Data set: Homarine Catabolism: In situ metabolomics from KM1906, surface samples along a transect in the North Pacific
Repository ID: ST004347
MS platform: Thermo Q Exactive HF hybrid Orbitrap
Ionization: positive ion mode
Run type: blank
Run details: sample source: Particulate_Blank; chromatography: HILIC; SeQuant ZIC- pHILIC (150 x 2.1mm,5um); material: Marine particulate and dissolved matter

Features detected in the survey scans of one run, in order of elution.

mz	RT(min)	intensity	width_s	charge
128.144	0.10	1.2e5	4	-
139.018	0.10	1.2e5	4	-
124.005	0.10	1.0e5	6	-
91.042	0.10	8.7e4	7	-
79.022	0.10	7.3e4	6	-
149.014	0.13	6.4e4	48	-
117.114	0.13	5.6e4	4	-
73.079	0.13	3.3e4	4	-
423.157	0.15	8.6e4	5	-
115.964	0.15	4.4e4	34	-
407.115	0.15	4.3e4	7	-
452.173	0.15	3.9e4	6	-
107.967	0.15	2.7e4	17	-
60.082	0.15	2.6e4	34	-
408.146	0.16	1.2e5	10	-
410.162	0.16	1.2e5	6	-
257.153	0.16	8.1e4	21	-
436.178	0.16	6.0e4	6	-
95.069	0.16	3.9e4	15	-
428.276	0.16	3.5e4	23	-
381.099	0.16	3.4e4	13	-
127.112	0.16	3.2e4	15	-
151.012	0.16	3.1e4	28	-
101.080	0.16	2.9e4	13	-
156.102	0.16	2.7e4	6	-
167.107	0.16	2.6e4	15	-
708.512	0.18	7.2e4	62	-
270.148	0.18	3.3e4	16	-
150.128	0.18	2.6e4	10	-
122.060	0.20	5.3e4	19	-
184.038	0.20	4.4e4	46	-
592.461	0.20	3.0e4	25	-
110.072	0.20	2.5e4	25	-
388.212	0.21	7.6e4	62	-
312.229	0.21	5.3e4	22	-
324.217	0.21	4.5e4	25	-
96.056	0.21	4.0e4	18	-
158.097	0.21	2.9e4	37	-
288.113	0.23	1.0e5	45	-
112.062	0.23	9.1e4	20	-
325.081	0.23	6.9e4	15	-
186.953	0.23	4.2e4	83	-
144.081	0.23	3.2e4	33	-
210.029	0.23	3.0e4	35	-
199.054	0.23	2.9e4	18	-
344.316	0.23	2.5e4	25	-
130.065	0.26	3.4e4	26	-
382.130	0.28	1.2e5	68	-
358.201	0.28	1.0e5	97	-
287.121	0.28	3.1e4	26	-
400.992	0.28	2.9e4	7	-
117.103	0.28	2.7e4	43	-
370.139	0.28	2.6e4	36	-
431.385	0.29	1.2e5	132	-
108.081	0.29	7.2e4	40	-
286.213	0.29	5.2e4	64	-
241.060	0.31	1.3e5	84	-
436.343	0.32	9.8e4	233	-
427.141	0.32	4.1e4	24	-
368.098	0.32	2.5e4	23	-
338.056	0.34	6.0e4	81	-
255.075	0.34	5.7e4	41	-
243.055	0.34	5.4e4	71	-
73.533	0.34	3.4e4	22	-
359.205	0.34	3.1e4	50	-
141.114	0.35	8.4e4	44	-
93.041	0.35	7.6e4	337	-
382.083	0.35	5.4e4	36	-
179.064	0.35	3.4e4	21	-
104.037	0.35	2.9e4	92	-
340.349	0.35	2.5e4	14	-
273.127	0.37	5.1e4	41	-
306.181	0.37	2.5e4	20	-
432.388	0.38	3.7e4	18	-
357.968	0.40	4.2e4	125	-
371.327	0.40	3.9e4	39	-
94.546	0.43	5.3e4	15	-
358.234	0.43	3.3e4	40	-
218.212	0.43	2.6e4	49	-
124.041	0.45	1.3e5	22	-
103.051	0.45	2.9e4	23	-
313.176	0.45	2.7e4	89	-
125.096	0.46	2.6e4	16	-
193.134	0.51	2.5e4	66	-
181.015	0.53	4.9e4	104	-
183.010	0.53	2.5e4	42	-
188.128	0.54	2.5e4	27	-
310.061	0.56	3.3e4	46	-
227.358	0.57	2.5e4	12	-
264.160	0.59	2.9e4	49	-
165.067	0.62	7.0e4	20	-
94.546	0.64	6.3e4	15	-
339.088	0.67	6.8e4	75	-
128.954	0.67	5.8e4	78	-
475.298	0.67	3.3e4	77	-
384.979	0.67	2.9e4	58	-
438.379	0.73	2.6e4	81	-
302.306	0.78	2.9e4	99	-
94.546	0.79	6.2e4	29	-
339.921	0.81	2.6e4	6	-
139.050	0.82	2.9e4	47	-
124.041	0.84	1.2e5	20	-
62.983	0.85	4.0e4	77	-
165.071	0.85	3.1e4	47	-
383.114	0.89	3.4e4	85	-
65.027	0.93	2.5e4	62	-
227.212	0.99	4.8e4	99	-
270.038	0.99	4.3e4	59	-
244.264	0.99	3.4e4	61	-
91.051	0.99	3.0e4	59	-
344.299	0.99	2.6e4	26	-
95.050	1.02	4.4e4	16	-
275.091	1.05	2.5e4	79	-
200.968	1.07	3.4e4	32	-
178.986	1.09	1.1e5	376	-
141.984	1.09	6.0e4	327	-
663.454	1.10	2.6e4	88	-
103.051	1.10	2.6e4	35	-
189.114	1.12	5.0e4	83	-
368.098	1.12	3.3e4	15	-
94.546	1.19	6.4e4	17	-
384.146	1.19	3.1e4	83	-
400.888	1.24	4.1e4	22	-
69.045	1.25	1.0e5	61	-
87.056	1.25	1.0e5	5	-
110.072	1.25	9.2e4	4	-
96.056	1.25	9.2e4	11	-
99.056	1.25	7.9e4	9	-
84.056	1.25	6.7e4	3	-
103.087	1.25	6.3e4	6	-
113.071	1.25	6.2e4	5	-
107.061	1.25	5.5e4	13	-
125.082	1.25	4.6e4	5	-
127.087	1.25	4.4e4	5	-
126.066	1.25	4.4e4	6	-
153.077	1.25	3.7e4	9	-
111.067	1.25	3.7e4	17	-
88.051	1.25	2.8e4	48	-
106.066	1.25	2.6e4	13	-
120.056	1.27	5.3e4	10	-
216.095	1.27	3.7e4	93	-
113.046	1.27	2.6e4	18	-
144.081	1.27	2.5e4	23	-
284.295	1.29	2.7e4	47	-
94.546	1.30	5.6e4	16	-
123.056	1.30	4.4e4	17	-
148.112	1.30	2.9e4	31	-
70.041	1.35	2.8e4	16	-
288.290	1.36	4.0e4	64	-
400.992	1.36	3.4e4	40	-
198.128	1.36	3.2e4	119	-
318.301	1.36	2.7e4	59	-
359.205	1.36	2.6e4	33	-
203.139	1.38	4.8e4	68	-
437.346	1.38	3.5e4	49	-
493.328	1.38	3.0e4	95	-
186.185	1.38	2.7e4	32	-
241.004	1.38	2.7e4	84	-
411.990	1.41	2.9e4	74	-
64.017	1.45	2.6e4	29	-
169.086	1.50	6.8e4	6	-
299.162	1.52	9.4e4	6	-
284.295	1.52	2.5e4	13	-
473.265	1.55	4.1e4	12	1
330.264	1.56	2.7e4	26	-
356.244	1.56	2.6e4	13	-
243.183	1.58	8.8e4	9	2
300.217	1.59	1.0e5	9	1
316.212	1.59	7.8e4	20	-
302.233	1.59	4.3e4	10	-
256.167	1.59	3.6e4	12	-
239.164	1.59	3.4e4	15	-
294.206	1.59	3.0e4	122	-
362.170	1.61	8.2e4	8	-
255.159	1.61	6.8e4	10	-
140.011	1.61	5.7e4	8	-
165.071	1.61	2.8e4	14	-
211.109	1.63	8.1e4	7	-
215.164	1.63	3.7e4	21	-
363.175	1.63	3.4e4	7	-
417.280	1.64	3.2e4	11	-
261.243	1.64	2.5e4	31	-
318.112	1.66	5.8e4	35	-
268.155	1.66	4.8e4	6	-
384.239	1.66	2.5e4	11	-
354.212	1.67	3.3e4	16	-
191.164	1.67	3.1e4	22	-
286.202	1.67	2.9e4	15	-
288.217	1.69	4.5e4	25	-
239.128	1.69	4.1e4	51	-
217.107	1.71	6.8e4	14	-
113.060	1.71	6.7e4	10	-
356.228	1.71	4.7e4	26	-
234.134	1.71	3.7e4	11	-
105.034	1.71	3.6e4	51	-
225.149	1.71	3.5e4	26	-
251.128	1.71	2.9e4	6	-
317.228	1.71	2.7e4	7	-
251.185	1.72	9.7e4	8	-
271.164	1.72	6.0e4	13	-
